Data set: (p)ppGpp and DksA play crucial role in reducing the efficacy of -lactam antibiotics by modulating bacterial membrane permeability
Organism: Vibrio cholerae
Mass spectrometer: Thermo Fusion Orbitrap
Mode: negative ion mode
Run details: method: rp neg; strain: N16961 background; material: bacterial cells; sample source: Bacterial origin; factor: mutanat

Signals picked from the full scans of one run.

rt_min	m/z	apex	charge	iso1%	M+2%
1.59	149.045	1.8e4	-	-	-
1.59	284.063	1.5e4	-	-	-
1.59	259.007	1.4e4	-	-	-
1.59	260.916	1.4e4	-	-	-
1.59	275.919	1.2e4	-	-	-
1.59	203.104	1.2e4	-	-	-
1.59	357.924	1.1e4	-	-	-
1.59	163.897	9.8e3	-	-	-
1.59	280.989	8.4e3	-	-	-
1.59	182.919	8.2e3	-	-	-
1.59	328.904	8.1e3	-	-	-
1.59	275.997	8.0e3	-	-	-
1.59	119.907	7.7e3	-	-	-
1.59	175.969	7.4e3	-	-	-
1.59	102.933	7.1e3	-	-	-
1.59	213.002	7.0e3	-	-	-
1.59	377.844	6.6e3	-	-	-
1.59	219.931	6.4e3	-	-	-
1.59	248.979	6.2e3	-	-	-
1.59	262.912	6.2e3	-	-	-
1.59	211.914	6.1e3	-	-	-
1.59	245.114	6.1e3	-	-	-
1.59	168.836	5.6e3	-	-	-
1.59	292.870	5.5e3	-	-	-
1.59	175.959	5.2e3	-	-	-
1.59	159.103	5.0e3	-	-	-
1.59	330.899	4.4e3	-	-	-
1.59	443.831	4.3e3	-	-	-
1.59	259.878	4.1e3	-	-	-
1.59	247.885	4.1e3	-	-	-
1.59	170.944	3.6e3	-	-	-
1.62	233.931	3.5e4	-	-	-
1.62	352.854	3.3e4	-	-	-
1.62	353.896	1.5e4	-	-	-
1.62	309.856	1.4e4	-	-	-
1.62	129.936	1.1e4	-	-	-
1.62	319.984	1.1e4	-	-	-
1.62	323.900	9.8e3	-	-	-
1.62	259.041	9.7e3	-	-	-
1.62	260.162	9.4e3	-	-	-
1.62	275.906	9.0e3	-	-	-
1.62	169.012	8.8e3	-	-	-
1.62	170.833	8.2e3	-	-	-
1.62	223.902	6.5e3	-	-	-
1.62	213.873	6.3e3	-	-	-
1.62	247.893	5.9e3	-	-	-
1.62	146.931	5.7e3	-	-	-
1.62	165.844	5.3e3	-	-	-
1.62	197.852	4.9e3	-	-	-
1.62	403.879	4.5e3	-	-	-
1.62	333.938	4.5e3	-	-	-
1.62	237.888	4.4e3	-	-	-
1.62	309.880	4.4e3	-	-	-
1.62	181.947	4.1e3	-	-	-
1.62	102.028	3.9e3	-	-	-
1.62	186.934	3.8e3	-	-	-
1.62	164.895	3.1e3	-	-	-
1.62	211.831	3.1e3	-	-	-
1.65	205.936	1.9e4	-	-	-
1.65	232.859	1.3e4	-	-	-
1.65	173.926	1.2e4	-	-	-
1.65	232.083	1.2e4	-	-	-
1.65	231.871	1.2e4	-	-	-
1.65	123.946	1.1e4	-	-	-
1.65	292.909	9.4e3	-	-	-
1.65	345.932	8.3e3	-	-	-
1.65	416.847	8.0e3	-	-	-
1.65	269.845	7.7e3	-	-	-
1.65	324.881	6.5e3	-	-	-
1.65	295.905	6.5e3	-	-	-
1.65	148.939	6.3e3	-	-	-
1.65	229.937	5.8e3	-	-	-
1.65	177.040	5.1e3	-	-	-
1.65	212.929	3.8e3	-	-	-
1.65	125.024	3.6e3	-	-	-
1.65	357.873	3.0e3	-	-	-
1.67	91.014	1.5e4	-	-	-
1.67	242.888	1.3e4	-	-	-
1.67	309.870	7.9e3	-	-	-
1.67	492.806	6.0e3	-	-	-
1.67	217.850	5.7e3	-	-	-
1.67	244.885	5.5e3	-	-	-
1.67	263.856	4.8e3	-	-	-
1.67	339.992	4.3e3	-	-	-
1.67	384.936	3.9e3	-	-	-
1.70	275.880	2.5e4	-	-	-
1.70	136.028	1.6e4	-	-	-
1.70	198.936	1.2e4	-	-	-
1.70	306.938	7.9e3	-	-	-
1.70	289.886	6.2e3	-	-	-
1.70	273.121	6.0e3	-	-	-
1.70	392.869	5.3e3	-	-	-
1.70	163.913	4.9e3	-	-	-
1.70	213.883	4.4e3	-	-	-
1.70	226.901	3.3e3	-	-	-
1.73	271.006	2.9e4	-	-	-
1.73	134.047	2.9e4	-	-	-
1.73	181.037	1.3e4	-	-	-
1.73	279.954	1.2e4	-	-	-
1.73	347.941	1.2e4	-	-	-
1.73	192.990	9.6e3	-	-	-
1.73	325.959	8.4e3	-	-	-
1.73	287.996	8.4e3	-	-	-
1.73	260.977	8.2e3	-	-	-
1.73	240.903	8.1e3	-	-	-
1.73	210.950	8.0e3	-	-	-
1.73	92.025	7.7e3	-	-	-
1.73	327.859	5.7e3	-	-	-
1.73	159.894	5.2e3	-	-	-
1.73	415.929	4.2e3	-	-	-
1.73	369.844	4.1e3	-	-	-
1.73	156.895	3.9e3	-	-	-
1.73	165.894	3.5e3	-	-	-
1.76	335.891	2.0e4	-	-	-
1.76	196.023	1.8e4	-	-	-
1.76	228.960	1.7e4	-	-	-
1.76	207.919	1.5e4	-	-	-
1.76	220.009	1.2e4	-	-	-
1.76	256.893	1.2e4	-	-	-
1.76	325.862	1.1e4	-	-	-
1.76	424.818	1.0e4	-	-	-
1.76	310.931	8.9e3	-	-	-
1.76	178.073	8.9e3	-	-	-
1.76	223.840	7.7e3	-	-	-
1.76	148.970	7.4e3	-	-	-
1.76	265.951	6.5e3	-	-	-
1.76	230.956	6.3e3	-	-	-
1.76	278.853	6.1e3	-	-	-
1.76	246.865	5.9e3	-	-	-
1.76	238.932	5.6e3	-	-	-
1.76	147.963	5.4e3	-	-	-
1.76	185.994	5.0e3	-	-	-
1.76	370.886	4.7e3	-	-	-
1.76	393.947	4.5e3	-	-	-
1.76	294.954	4.2e3	-	-	-
1.76	141.019	3.6e3	-	-	-
1.79	229.874	3.2e4	-	-	-
1.79	288.120	1.5e4	-	-	-
1.79	307.891	1.4e4	-	-	-
1.79	375.878	1.2e4	-	-	-
1.79	236.927	1.2e4	-	-	-
1.79	173.009	1.1e4	-	-	-
1.79	197.963	8.8e3	-	-	-
1.79	213.013	8.7e3	-	-	-
1.79	375.844	6.2e3	-	-	-
1.79	117.936	6.0e3	-	-	-
1.79	488.829	5.8e3	-	-	-
1.79	361.872	5.2e3	-	-	-
1.79	209.935	4.9e3	-	-	-
1.79	311.086	4.5e3	-	-	-
1.79	311.834	4.2e3	-	-	-
1.79	437.832	4.0e3	-	-	-
1.79	173.118	3.9e3	-	-	-
1.82	160.061	3.2e4	-	-	-
1.82	101.941	9.8e3	-	-	-
1.82	356.831	9.8e3	-	-	-
1.82	226.966	9.2e3	-	-	-
1.82	231.099	8.8e3	-	-	-
1.82	162.893	7.1e3	-	-	-
1.82	201.113	4.4e3	-	-	-
1.85	302.899	6.1e3	-	-	-
1.85	98.964	5.9e3	-	-	-
1.85	367.907	5.6e3	-	-	-
1.85	385.873	4.3e3	-	-	-
1.85	152.925	3.9e3	-	-	-
1.85	188.861	3.9e3	-	-	-
1.85	115.015	3.9e3	-	-	-
1.85	94.995	3.1e3	-	-	-
1.88	275.845	2.9e4	-	-	-
1.88	277.842	2.5e4	-	-	-
1.88	172.962	2.5e4	-	-	-
1.88	277.937	1.9e4	-	-	-
1.88	250.979	1.7e4	-	-	-
1.88	252.997	1.5e4	-	-	-
1.88	296.915	1.3e4	-	-	-
1.88	285.874	1.2e4	-	-	-
1.88	90.996	1.1e4	-	-	-
1.88	279.839	9.6e3	-	-	-
1.88	337.854	9.3e3	-	-	-
1.88	174.959	8.5e3	-	-	-
1.88	287.871	8.0e3	-	-	-
1.88	159.030	7.8e3	-	-	-
1.88	355.914	7.6e3	-	-	-
1.88	301.937	7.0e3	-	-	-
1.88	395.901	6.6e3	-	-	-
1.88	298.910	5.5e3	-	-	-
1.88	267.969	4.7e3	-	-	-
1.88	168.887	3.9e3	-	-	-
1.88	196.922	3.9e3	-	-	-
1.88	74.025	3.5e3	-	-	-
1.88	150.934	3.0e3	-	-	-
1.91	305.932	3.5e4	-	-	-
1.91	133.050	2.1e4	-	-	-
1.91	335.857	1.7e4	-	-	-
1.91	161.009	1.6e4	-	-	-
1.91	327.914	1.2e4	-	-	-
1.91	231.015	1.1e4	-	-	-
1.91	248.983	1.1e4	-	-	-
1.91	272.960	1.1e4	-	-	-
1.91	244.962	8.9e3	-	-	-
